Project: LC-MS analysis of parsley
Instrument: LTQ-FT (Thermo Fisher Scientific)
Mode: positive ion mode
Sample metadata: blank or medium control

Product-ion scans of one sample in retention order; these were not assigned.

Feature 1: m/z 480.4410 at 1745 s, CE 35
283.3147 | 161
330.9646 | 442
381.6625 | 173
395.4052 | 115
398.7701 | 774
420.3872 | 378
435.2571 | 275
437.4108 | 264
438.9892 | 321
440.0723 | 340
443.8794 | 182
456.4325 | 149
461.9849 | 999
463.4272 | 356
464.9581 | 317
466.1715 | 126
467.8509 | 194

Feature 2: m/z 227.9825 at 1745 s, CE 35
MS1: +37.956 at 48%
109.1165 | 28
169.0968 | 21
182.1563 | 21
186.8567 | 999
209.0345 | 105
210.0939 | 135
211.0679 | 46

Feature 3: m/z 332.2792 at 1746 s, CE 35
179.1837 | 78
239.9209 | 101
269.2058 | 115
272.9516 | 120
274.1981 | 107
287.0266 | 169
290.9611 | 190
297.1167 | 232
300.0154 | 247
308.8538 | 29
313.8633 | 999
315.0650 | 142

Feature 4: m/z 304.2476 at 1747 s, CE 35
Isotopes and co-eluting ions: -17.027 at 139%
110.8743 | 65
142.0991 | 22
199.0924 | 182
205.0940 | 39
218.8381 | 27
241.1181 | 28
261.7629 | 42
262.8951 | 491
263.9739 | 26
275.8710 | 26
280.7777 | 28
286.1885 | 665
287.0066 | 999
291.9144 | 30

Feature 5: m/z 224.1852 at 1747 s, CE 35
177.9979 | 54
182.9461 | 742
200.8275 | 77
207.1176 | 999
208.0917 | 115

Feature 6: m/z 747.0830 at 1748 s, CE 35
652.9318 | 999
700.4114 | 798
710.0944 | 753

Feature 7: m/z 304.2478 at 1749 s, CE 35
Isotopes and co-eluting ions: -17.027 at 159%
199.0574 | 65
241.0885 | 39
258.0007 | 41
258.9917 | 30
262.9106 | 300
285.7630 | 172
286.7792 | 999

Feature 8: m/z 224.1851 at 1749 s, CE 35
164.0702 | 30
165.0318 | 47
177.9903 | 56
204.0090 | 23
206.1739 | 205
207.1454 | 999
208.0736 | 140

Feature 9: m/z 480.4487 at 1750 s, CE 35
299.0354 | 236
364.9226 | 390
381.3286 | 653
384.1184 | 236
418.9466 | 336
421.3299 | 646
435.2290 | 837
438.7574 | 584
440.0283 | 348
445.3035 | 178
462.0681 | 999

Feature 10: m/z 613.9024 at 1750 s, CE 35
228.1753 | 533
267.2527 | 359
281.1987 | 439
357.0092 | 999
358.3028 | 495
471.0845 | 586
525.7565 | 578
537.1047 | 234
540.1251 | 850
551.9969 | 792

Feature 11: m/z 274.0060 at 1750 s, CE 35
83.0008 | 138
110.0649 | 130
121.1266 | 130
124.1609 | 192
135.0209 | 257
151.1062 | 260
163.0894 | 903
164.0591 | 342
166.1299 | 199
177.0689 | 222
189.1996 | 430
203.2227 | 848
210.8130 | 186
217.0828 | 700
227.9837 | 206
228.8391 | 260
230.2138 | 471
231.2225 | 391
231.9871 | 458
232.8508 | 999
256.2687 | 635
258.0444 | 230

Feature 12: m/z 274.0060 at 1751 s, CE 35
135.0668 | 274
145.0227 | 122
148.9651 | 245
161.2071 | 602
163.1584 | 979
163.9877 | 160
171.1630 | 330
177.0309 | 485
189.0025 | 575
192.2054 | 656
201.9219 | 242
203.1942 | 214
214.0727 | 217
214.9763 | 352
217.1521 | 620
229.0186 | 374
231.0620 | 494
232.9126 | 999
246.1671 | 414
250.7224 | 106
257.8326 | 495
264.9299 | 324

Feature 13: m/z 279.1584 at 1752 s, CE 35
148.8956 | 305
166.9544 | 66
204.9159 | 999
221.2407 | 30
233.0845 | 32
237.7474 | 52
261.0243 | 83

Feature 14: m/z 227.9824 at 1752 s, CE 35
94.8881 | 30
109.1084 | 32
170.9833 | 21
186.8639 | 999
209.1236 | 172
210.1068 | 78
211.0997 | 26

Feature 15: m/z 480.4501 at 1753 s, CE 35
226.9455 | 76
390.3027 | 270
407.2303 | 329
433.8688 | 175
436.4367 | 108
438.8634 | 883
462.1717 | 999
462.8562 | 73
464.9088 | 189
466.2637 | 119

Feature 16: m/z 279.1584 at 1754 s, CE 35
148.9846 | 287
167.0227 | 50
204.8764 | 999
232.9321 | 24
237.8589 | 23
261.2188 | 80

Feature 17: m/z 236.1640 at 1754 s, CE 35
151.0408 | 90
166.1160 | 999
221.1732 | 30

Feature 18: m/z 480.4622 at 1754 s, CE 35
232.1948 | 186
349.1461 | 139
367.9457 | 531
404.1031 | 207
434.0633 | 999
435.1750 | 248
439.0761 | 326
442.0808 | 273
445.3349 | 211
462.0885 | 333
463.0088 | 754

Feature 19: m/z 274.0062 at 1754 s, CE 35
83.0937 | 187
109.0072 | 92
122.1059 | 92
136.0868 | 72
148.9734 | 562
161.0315 | 78
162.8916 | 197
163.9722 | 455
174.9691 | 90
189.0022 | 188
191.0915 | 307
199.2538 | 401
203.1856 | 271
217.2344 | 560
228.1043 | 122
229.2378 | 79
230.2023 | 236
231.0221 | 149
232.8919 | 851
255.2308 | 679
256.1092 | 999
265.2656 | 185

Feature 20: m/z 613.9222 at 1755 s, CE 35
187.8738 | 455
317.3537 | 713
357.2538 | 280
409.7492 | 905
591.2473 | 999
595.6292 | 434

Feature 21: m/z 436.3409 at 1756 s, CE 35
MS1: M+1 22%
149.0399 | 29
259.8781 | 20
278.9101 | 23
391.1262 | 999

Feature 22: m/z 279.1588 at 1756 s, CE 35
149.0434 | 355
167.0161 | 29
205.0100 | 999
233.0574 | 80
237.1404 | 29
237.8513 | 102
261.1224 | 136

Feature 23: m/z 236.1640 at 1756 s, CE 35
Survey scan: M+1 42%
151.0367 | 91
165.9998 | 999
221.1388 | 35

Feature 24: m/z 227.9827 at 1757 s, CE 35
186.9199 | 999
209.1265 | 63
210.0764 | 26

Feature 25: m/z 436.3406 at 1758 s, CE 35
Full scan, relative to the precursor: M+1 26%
148.9308 | 26
278.8527 | 42
390.9914 | 999

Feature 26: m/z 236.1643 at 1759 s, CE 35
151.0076 | 81
166.0154 | 999
221.1247 | 42

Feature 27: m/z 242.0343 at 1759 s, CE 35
108.9929 | 52
110.0890 | 57
113.0048 | 68
121.0004 | 112
123.1347 | 65
149.1838 | 111
151.1647 | 46
153.1876 | 45
155.1423 | 44
157.0704 | 104
158.0805 | 77
163.0134 | 56
182.8714 | 46
194.8601 | 48
195.9302 | 211
197.0253 | 188
198.9494 | 54
200.8668 | 999
205.1214 | 123
213.2185 | 43
222.9976 | 381
224.1867 | 489

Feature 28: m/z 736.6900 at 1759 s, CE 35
719.5688 | 999

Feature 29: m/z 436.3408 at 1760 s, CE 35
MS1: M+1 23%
148.8963 | 46
390.3228 | 85
391.1028 | 999

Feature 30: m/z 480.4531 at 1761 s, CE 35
256.1147 | 127
356.1980 | 128
434.3026 | 140
438.2967 | 264
438.9400 | 302
441.7672 | 192
448.3636 | 999
462.1187 | 601
463.1107 | 426

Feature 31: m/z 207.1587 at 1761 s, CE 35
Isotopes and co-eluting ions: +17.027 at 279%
89.0355 | 238
101.0696 | 21
132.9599 | 526
145.1054 | 324
150.9820 | 999
165.8886 | 45
189.1040 | 130

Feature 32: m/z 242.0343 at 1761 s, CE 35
80.9953 | 89
87.8700 | 60
95.0382 | 175
97.0869 | 104
107.0022 | 109
111.0363 | 104
120.9483 | 206
122.8766 | 91
149.0305 | 223
153.1101 | 62
158.0123 | 73
160.8534 | 73
163.1396 | 130
173.8686 | 69
181.0029 | 60
201.0136 | 999
205.2584 | 291
207.1741 | 73
213.9839 | 67
223.1605 | 505
224.1454 | 579
229.8599 | 134

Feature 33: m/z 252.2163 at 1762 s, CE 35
118.1219 | 24
148.0834 | 30
151.1111 | 31
182.1092 | 54
192.0120 | 24
196.0963 | 27
207.1628 | 999
207.9314 | 23
211.0365 | 318
217.2584 | 21
228.7925 | 68
234.1080 | 432
235.0423 | 103
236.2095 | 32
237.2196 | 21
238.2832 | 32

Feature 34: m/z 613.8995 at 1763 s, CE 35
357.9465 | 204
372.3049 | 191
525.7579 | 350
567.5574 | 205
569.2825 | 191
573.6019 | 150
595.9056 | 779
605.0167 | 999

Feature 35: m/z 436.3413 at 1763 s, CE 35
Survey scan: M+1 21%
391.8659 | 999
396.0035 | 38
414.8763 | 29
418.9646 | 55
420.2667 | 24

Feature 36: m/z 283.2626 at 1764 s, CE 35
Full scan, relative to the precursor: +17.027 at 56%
81.0755 | 64
93.0404 | 47
95.0447 | 230
97.0129 | 55
106.9498 | 63
109.0888 | 123
121.0069 | 97
123.1043 | 52
135.0723 | 267
137.0924 | 78
149.1486 | 206
150.9563 | 64
163.1745 | 131
165.1348 | 56
177.2259 | 49
181.0958 | 42
213.2431 | 90
241.1933 | 104
247.2203 | 519
265.1425 | 999
266.1184 | 42
267.0829 | 63

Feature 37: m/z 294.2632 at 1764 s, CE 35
249.0891 | 999
252.9235 | 43
276.1653 | 33

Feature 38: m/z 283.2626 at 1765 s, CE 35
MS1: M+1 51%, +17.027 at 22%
80.9748 | 49
92.8734 | 41
95.0237 | 118
106.9923 | 67
109.1244 | 113
120.9773 | 71
135.0414 | 147
137.1196 | 54
149.0732 | 163
151.1175 | 72
163.1198 | 78
165.1176 | 47
169.0694 | 60
177.1636 | 77
185.0685 | 47
191.1618 | 82
213.0656 | 38
237.1421 | 45
241.2433 | 79
247.2241 | 448
265.2225 | 999
266.8256 | 77

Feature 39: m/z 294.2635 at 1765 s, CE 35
249.0238 | 999
252.7791 | 33
276.0669 | 33

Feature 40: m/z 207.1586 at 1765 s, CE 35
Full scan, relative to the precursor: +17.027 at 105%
88.8931 | 224
107.0398 | 37
133.0147 | 472
145.0477 | 320
151.0754 | 999
166.0060 | 53
183.8051 | 21
189.0198 | 110
190.8531 | 22

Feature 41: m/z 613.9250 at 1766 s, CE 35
352.7628 | 773
356.1240 | 245
417.9811 | 232
500.4276 | 112
507.1953 | 227
567.9506 | 276
585.1481 | 635
596.8690 | 259
597.4843 | 999

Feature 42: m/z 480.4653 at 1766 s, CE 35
165.1644 | 239
195.0045 | 138
282.9731 | 212
313.1139 | 185
381.6677 | 176
390.9890 | 484
421.0382 | 100
434.9999 | 125
438.8864 | 682
461.8742 | 999
462.8922 | 952

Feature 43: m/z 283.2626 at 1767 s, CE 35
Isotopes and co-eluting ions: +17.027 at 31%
80.9590 | 48
95.0567 | 217
96.9995 | 51
106.9781 | 45
109.0838 | 108
111.0014 | 67
120.9682 | 97
123.0449 | 47
125.0438 | 53
135.0893 | 209
149.1136 | 169
151.1418 | 78
163.1406 | 68
164.9986 | 106
169.0889 | 76
185.1281 | 43
191.1735 | 86
213.1402 | 60
227.1183 | 88
247.2128 | 400
265.2179 | 999
267.0838 | 101

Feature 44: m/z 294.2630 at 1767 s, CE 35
172.9393 | 42
249.0768 | 999
275.9847 | 32

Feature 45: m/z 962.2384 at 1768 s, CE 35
825.9802 | 999
871.7661 | 716

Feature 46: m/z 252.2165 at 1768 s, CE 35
116.8488 | 30
151.1394 | 40
175.9748 | 52
207.0937 | 999
210.9856 | 516
223.9079 | 65
228.8664 | 84
234.0122 | 214
235.0614 | 21

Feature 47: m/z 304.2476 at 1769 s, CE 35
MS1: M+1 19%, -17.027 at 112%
199.1266 | 117
227.9971 | 23
262.8465 | 289
264.2447 | 34
268.3167 | 22
274.2340 | 38
280.8813 | 110
285.8482 | 95
286.7825 | 999

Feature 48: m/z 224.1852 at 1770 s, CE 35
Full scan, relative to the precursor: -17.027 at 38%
177.9485 | 43
182.8218 | 563
200.7996 | 22
207.0047 | 999
208.0725 | 121

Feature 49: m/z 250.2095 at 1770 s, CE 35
100.9710 | 56
102.0526 | 49
114.9554 | 67
116.0695 | 128
116.9913 | 71
118.0261 | 26
134.1569 | 30
136.0047 | 127
162.1961 | 64
172.9827 | 244
174.0578 | 627
174.9925 | 24
175.9095 | 34
179.9515 | 137
187.1264 | 52
204.1441 | 368
207.1576 | 106
208.9862 | 999
221.9689 | 39
232.0051 | 248
232.9590 | 77
233.9390 | 134

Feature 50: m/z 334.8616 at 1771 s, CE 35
138.0687 | 271
149.1822 | 130
166.2141 | 180
182.9723 | 113
205.1445 | 197
237.1330 | 199
243.1751 | 164
263.2353 | 113
265.2111 | 162
270.7302 | 278
276.0852 | 181
288.8527 | 950
291.2408 | 131
293.0253 | 349
293.7721 | 854
299.3749 | 281
309.1404 | 145
317.1984 | 999
319.2177 | 206
320.7967 | 174

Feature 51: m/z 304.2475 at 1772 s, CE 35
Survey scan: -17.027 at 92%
99.1320 | 20
120.0911 | 23
182.8642 | 52
199.1020 | 195
209.1582 | 40
218.0711 | 26
228.2419 | 75
240.9217 | 28
241.9342 | 32
244.1545 | 37
258.9842 | 81
262.8452 | 699
263.9110 | 52
267.7171 | 74
274.2922 | 26
280.7227 | 126
286.3380 | 979
287.0468 | 999
288.0138 | 67
288.9997 | 22
290.0619 | 43

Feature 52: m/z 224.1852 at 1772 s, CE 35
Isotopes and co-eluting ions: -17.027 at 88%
178.1136 | 46
182.0463 | 33
182.9377 | 687
200.9469 | 44
205.9432 | 65
207.0825 | 999
207.9987 | 139
209.9746 | 27

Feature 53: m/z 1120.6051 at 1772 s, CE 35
912.5328 | 999
990.0583 | 916

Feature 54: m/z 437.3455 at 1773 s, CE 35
199.1635 | 26
260.2739 | 69
271.3289 | 36
365.9910 | 22
372.9235 | 23
390.7414 | 124
391.9851 | 999
396.1384 | 31
418.9179 | 41

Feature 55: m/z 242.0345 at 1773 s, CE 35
93.0830 | 64
94.8851 | 54
106.8558 | 65
112.9704 | 94
121.1361 | 56
123.0782 | 125
124.9727 | 59
135.1088 | 96
157.0928 | 94
183.1692 | 61
184.0853 | 55
185.1535 | 109
185.9953 | 72
195.1660 | 106
196.1573 | 265
197.1438 | 139
200.7684 | 999
205.0944 | 203
205.9435 | 112
219.1625 | 60
223.1200 | 902
224.1870 | 799

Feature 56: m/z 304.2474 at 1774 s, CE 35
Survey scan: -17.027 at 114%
96.9231 | 67
103.0170 | 32
111.1049 | 67
111.9270 | 27
121.9386 | 32
166.2166 | 53
171.0051 | 40
172.2204 | 42
184.9953 | 149
199.0610 | 293
214.0518 | 80
215.0732 | 114
221.9044 | 46
245.1957 | 74
249.9814 | 54
258.1364 | 59
259.0593 | 82
261.3044 | 29
262.8418 | 999
281.1221 | 190
283.2971 | 56

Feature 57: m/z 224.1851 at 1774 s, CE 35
164.8958 | 26
177.8611 | 60
182.0048 | 30
182.9433 | 631
200.8100 | 39
206.1246 | 90
207.0374 | 999
208.0765 | 95

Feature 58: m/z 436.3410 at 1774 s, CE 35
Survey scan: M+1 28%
149.1788 | 26
281.1911 | 28
390.8188 | 113
392.0558 | 999
401.3622 | 26
417.7354 | 23
419.0170 | 49

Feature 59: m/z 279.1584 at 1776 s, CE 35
149.0511 | 233
166.8915 | 48
204.8595 | 999
221.2108 | 30
261.1668 | 79

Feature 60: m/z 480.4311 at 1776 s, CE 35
383.1181 | 156
423.1501 | 243
439.2048 | 999
444.8047 | 242
452.2270 | 142
461.7837 | 470
464.6752 | 254

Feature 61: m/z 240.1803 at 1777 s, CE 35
195.0791 | 999
222.1293 | 25

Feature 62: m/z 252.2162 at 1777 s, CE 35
117.0783 | 36
118.0461 | 38
135.8956 | 30
151.0216 | 48
194.0030 | 47
206.9998 | 999
210.9198 | 537
216.2408 | 24
224.0348 | 45
228.9327 | 125
233.9624 | 194
235.0890 | 30
237.1231 | 36

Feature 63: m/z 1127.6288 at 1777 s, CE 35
1090.2883 | 999
